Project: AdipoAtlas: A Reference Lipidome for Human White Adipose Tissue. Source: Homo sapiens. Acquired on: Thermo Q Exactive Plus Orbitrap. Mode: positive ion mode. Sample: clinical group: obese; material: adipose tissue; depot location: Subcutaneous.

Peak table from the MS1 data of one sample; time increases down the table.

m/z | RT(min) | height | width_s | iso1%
190.050 | 4.20 | 2.6e6 | 7 | 9
273.185 | 4.20 | 2.4e6 | 11 | 22
381.367 | 4.20 | 2.3e6 | 11 | 21
609.902 | 4.20 | 1.9e6 | 20 | 38
324.217 | 4.20 | 1.7e6 | 13 | 21
580.296 | 4.20 | 9.6e5 | 10 | 23
660.416 | 4.20 | 9.6e5 | 17 | 36
594.377 | 4.20 | 8.4e5 | 17 | 64
216.085 | 4.21 | 5.0e6 | 4 | -
587.889 | 4.21 | 1.4e6 | 23 | -
572.364 | 4.21 | 8.6e5 | 20 | 60
279.152 | 4.22 | 1.2e6 | 10 | -
279.153 | 4.23 | 8.9e5 | 3 | -
209.081 | 4.24 | 3.2e6 | 4 | -
171.149 | 4.25 | 7.8e5 | 372 | -
543.362 | 4.26 | 1.4e6 | 20 | -
499.335 | 4.27 | 7.1e5 | 24 | 55
521.348 | 4.31 | 8.3e5 | 23 | -
399.251 | 4.35 | 2.7e6 | 11 | 21
214.095 | 4.36 | 8.0e5 | 24 | -
286.238 | 4.36 | 5.9e5 | 12 | -
323.222 | 4.36 | 5.7e5 | 10 | 19
214.085 | 4.41 | 8.0e5 | 19 | -
338.230 | 4.42 | 8.9e5 | 11 | -
316.248 | 4.42 | 7.4e5 | 11 | 22
100.076 | 4.43 | 5.2e6 | 3 | -
219.174 | 4.44 | 1.0e6 | 10 | -
308.280 | 4.44 | 7.0e5 | 15 | 18
247.227 | 4.46 | 3.8e6 | 11 | 16
264.253 | 4.46 | 1.2e6 | 11 | 15
291.253 | 4.46 | 5.8e5 | 13 | -
226.952 | 4.59 | 1.1e6 | 114 | -
214.084 | 4.59 | 8.2e5 | 8 | -
107.050 | 4.60 | 7.1e5 | 9 | -
283.149 | 4.61 | 1.1e6 | 12 | 15
352.246 | 4.62 | 8.7e5 | 11 | 25
494.324 | 4.62 | 6.2e5 | 18 | 25
310.238 | 4.63 | 4.0e6 | 9 | 20
330.264 | 4.63 | 1.5e6 | 11 | -
100.076 | 4.65 | 5.8e6 | 9 | -
102.092 | 4.65 | 3.1e6 | 26 | -
366.321 | 4.65 | 5.7e5 | 17 | 22
214.085 | 4.66 | 8.2e5 | 11 | -
214.095 | 4.68 | 7.4e5 | 12 | -
556.369 | 4.70 | 1.1e6 | 15 | 25
578.382 | 4.70 | 6.7e5 | 12 | 59
534.356 | 4.72 | 1.9e6 | 15 | -
216.085 | 4.72 | 5.6e6 | 41 | -
556.871 | 4.72 | 6.9e5 | 12 | -
141.000 | 4.74 | 3.5e6 | 45 | -
214.084 | 4.74 | 1.0e6 | 9 | -
534.858 | 4.74 | 1.0e6 | 13 | 38
214.085 | 4.74 | 8.1e5 | 7 | -
512.343 | 4.76 | 2.8e6 | 13 | 55
469.320 | 4.76 | 6.8e5 | 13 | -
918.599 | 4.76 | 6.0e5 | 12 | -
490.330 | 4.77 | 3.9e6 | 13 | 53
329.211 | 4.77 | 1.5e6 | 9 | 25
491.333 | 4.79 | 6.5e5 | 8 | -
468.317 | 4.80 | 4.6e6 | 13 | 51
269.190 | 4.80 | 6.2e5 | 10 | -
446.304 | 4.81 | 4.3e6 | 12 | 49
874.573 | 4.81 | 1.0e6 | 8 | 51
830.547 | 4.84 | 1.7e6 | 9 | 45
301.216 | 4.84 | 1.5e6 | 11 | -
172.115 | 4.84 | 8.5e5 | 10 | 9
424.290 | 4.85 | 2.6e6 | 12 | 43
402.277 | 4.85 | 8.5e5 | 12 | 51
383.070 | 4.85 | 7.5e5 | 10 | 15
786.521 | 4.86 | 2.2e6 | 10 | 46
492.346 | 4.86 | 1.4e6 | 11 | 57
514.359 | 4.86 | 8.6e5 | 10 | 61
742.494 | 4.87 | 2.3e6 | 11 | 40
470.332 | 4.87 | 2.3e6 | 9 | -
698.468 | 4.87 | 2.0e6 | 11 | 35
199.189 | 4.87 | 1.7e6 | 37 | -
419.316 | 4.87 | 5.8e5 | 15 | 47
470.834 | 4.90 | 1.1e6 | 9 | 29
448.319 | 4.91 | 3.0e6 | 11 | 45
118.065 | 4.91 | 2.3e6 | 7 | -
654.442 | 4.91 | 1.3e6 | 12 | 39
214.084 | 4.91 | 8.2e5 | 17 | -
610.416 | 4.91 | 1.1e6 | 12 | 36
426.808 | 4.92 | 1.2e6 | 9 | 28
216.085 | 4.93 | 5.5e6 | 2 | -
404.293 | 4.95 | 1.5e6 | 10 | 40
834.578 | 4.95 | 7.8e5 | 8 | 48
566.390 | 4.95 | 6.3e5 | 11 | -
426.306 | 4.96 | 2.8e6 | 11 | 12
149.023 | 4.97 | 2.1e6 | 21 | -
790.552 | 4.97 | 1.5e6 | 8 | 46
628.427 | 4.97 | 6.8e5 | 8 | -
102.092 | 4.97 | 2.5e6 | 3 | -
302.297 | 4.99 | 1.3e6 | 13 | -
584.401 | 4.99 | 9.4e5 | 10 | 27
702.500 | 5.00 | 2.4e6 | 12 | 41
746.526 | 5.00 | 2.3e6 | 10 | 44
332.331 | 5.01 | 2.5e6 | 11 | 26
141.000 | 5.02 | 3.1e6 | 18 | -
223.097 | 5.02 | 5.6e5 | 18 | -
118.065 | 5.03 | 2.2e6 | 3 | -
540.374 | 5.04 | 1.3e6 | 11 | 30
658.473 | 5.04 | 3.1e6 | 11 | 34
544.340 | 5.04 | 2.4e6 | 13 | 29
452.322 | 5.04 | 2.3e6 | 11 | 26
496.348 | 5.04 | 1.1e6 | 11 | 32
369.225 | 5.05 | 6.3e5 | 11 | -
121.966 | 5.07 | 7.3e5 | 108 | -
408.296 | 5.09 | 1.8e6 | 11 | 23
364.269 | 5.09 | 6.9e5 | 11 | 22
570.421 | 5.10 | 3.3e6 | 10 | 31
614.447 | 5.10 | 2.9e6 | 10 | 31
436.309 | 5.10 | 5.7e5 | 13 | 51
512.416 | 5.11 | 5.6e5 | 11 | 28
118.065 | 5.13 | 2.1e6 | 8 | -
766.531 | 5.13 | 5.8e5 | 13 | -
526.395 | 5.16 | 3.8e6 | 11 | 29
372.274 | 5.16 | 8.3e5 | 10 | -
468.390 | 5.17 | 5.7e5 | 20 | -
403.233 | 5.18 | 2.8e6 | 9 | 22
104.107 | 5.18 | 1.7e6 | 21 | -
424.363 | 5.18 | 6.6e5 | 21 | 23
482.369 | 5.19 | 6.0e6 | 11 | 27
425.215 | 5.19 | 2.1e6 | 9 | 24
722.505 | 5.19 | 9.5e5 | 13 | 45
520.340 | 5.20 | 3.6e6 | 14 | 27
678.479 | 5.20 | 1.7e6 | 13 | -
219.174 | 5.21 | 3.7e6 | 8 | 17
214.095 | 5.23 | 8.4e5 | 27 | -
634.452 | 5.25 | 2.6e6 | 13 | 37
228.204 | 5.25 | 8.0e5 | 11 | -
358.259 | 5.25 | 6.7e5 | 10 | 22
679.482 | 5.25 | 6.3e5 | 13 | -
377.290 | 5.26 | 1.9e6 | 10 | 27
103.956 | 5.26 | 1.2e6 | 44 | -
333.264 | 5.27 | 3.6e6 | 10 | 21
290.241 | 5.28 | 8.1e5 | 10 | -
227.201 | 5.29 | 5.7e6 | 11 | -
311.219 | 5.29 | 5.1e6 | 10 | 18
590.426 | 5.29 | 4.4e6 | 13 | 33
355.245 | 5.29 | 1.1e6 | 9 | -
306.264 | 5.30 | 2.1e6 | 9 | 19
289.237 | 5.32 | 5.0e6 | 10 | -
214.084 | 5.32 | 8.7e5 | 8 | -
546.400 | 5.33 | 5.6e6 | 13 | 32
214.085 | 5.33 | 6.5e5 | 3 | -
125.986 | 5.34 | 1.4e6 | 28 | -
272.258 | 5.36 | 8.6e5 | 10 | -
214.095 | 5.36 | 8.2e5 | 9 | -
324.253 | 5.36 | 1.3e6 | 9 | 20
502.374 | 5.37 | 5.9e6 | 12 | 29
458.348 | 5.38 | 4.8e6 | 12 | 28
100.076 | 5.40 | 5.5e6 | 6 | -
271.206 | 5.42 | 1.0e6 | 9 | 26
149.023 | 5.43 | 1.6e6 | 78 | -
278.269 | 5.44 | 7.4e5 | 10 | 16
414.321 | 5.45 | 2.9e6 | 13 | 25
326.269 | 5.45 | 9.5e5 | 13 | 25
370.295 | 5.46 | 2.1e6 | 13 | -
261.242 | 5.46 | 1.6e6 | 10 | 18
372.275 | 5.50 | 1.5e6 | 10 | -
172.097 | 5.50 | 8.2e5 | 11 | 11
568.711 | 5.50 | 7.7e5 | 23 | 59
583.052 | 5.50 | 7.2e5 | 19 | 27
214.084 | 5.51 | 9.4e5 | 13 | -
554.035 | 5.52 | 9.0e5 | 22 | -
778.009 | 5.52 | 6.3e5 | 20 | -
583.386 | 5.53 | 6.1e5 | 21 | -
568.376 | 5.54 | 8.6e5 | 20 | -
278.248 | 5.54 | 5.7e5 | 9 | -
118.065 | 5.55 | 2.2e6 | 53 | -
539.026 | 5.55 | 1.1e6 | 16 | -
214.095 | 5.55 | 8.7e5 | 15 | -
553.701 | 5.58 | 9.3e5 | 22 | -
539.360 | 5.61 | 7.9e5 | 23 | -
310.274 | 5.63 | 1.9e6 | 10 | 25
689.456 | 5.63 | 1.4e6 | 22 | 80
733.482 | 5.63 | 1.4e6 | 18 | 82
667.944 | 5.63 | 9.8e5 | 19 | -
350.267 | 5.64 | 2.5e6 | 10 | 22
755.495 | 5.64 | 1.0e6 | 23 | 85
777.508 | 5.64 | 7.6e5 | 18 | 44
524.350 | 5.64 | 7.0e5 | 19 | 103
711.469 | 5.65 | 1.4e6 | 21 | 77
645.931 | 5.66 | 8.3e5 | 22 | -
214.095 | 5.66 | 6.2e5 | 6 | -
509.675 | 5.68 | 5.6e5 | 15 | 16
214.085 | 5.69 | 8.7e5 | 16 | -
102.092 | 5.73 | 3.0e6 | 51 | -
326.378 | 5.73 | 2.3e6 | 11 | 25
667.442 | 5.73 | 1.4e6 | 21 | -
645.429 | 5.73 | 1.2e6 | 22 | 28
214.084 | 5.74 | 1.0e6 | 7 | -
214.095 | 5.75 | 8.3e5 | 6 | -
623.416 | 5.76 | 1.0e6 | 23 | 65
228.232 | 5.76 | 9.6e5 | 10 | 16
601.403 | 5.76 | 7.9e5 | 23 | -
311.294 | 5.77 | 6.6e5 | 10 | 23
100.076 | 5.79 | 5.7e6 | 4 | -
298.347 | 5.83 | 2.3e6 | 14 | 22
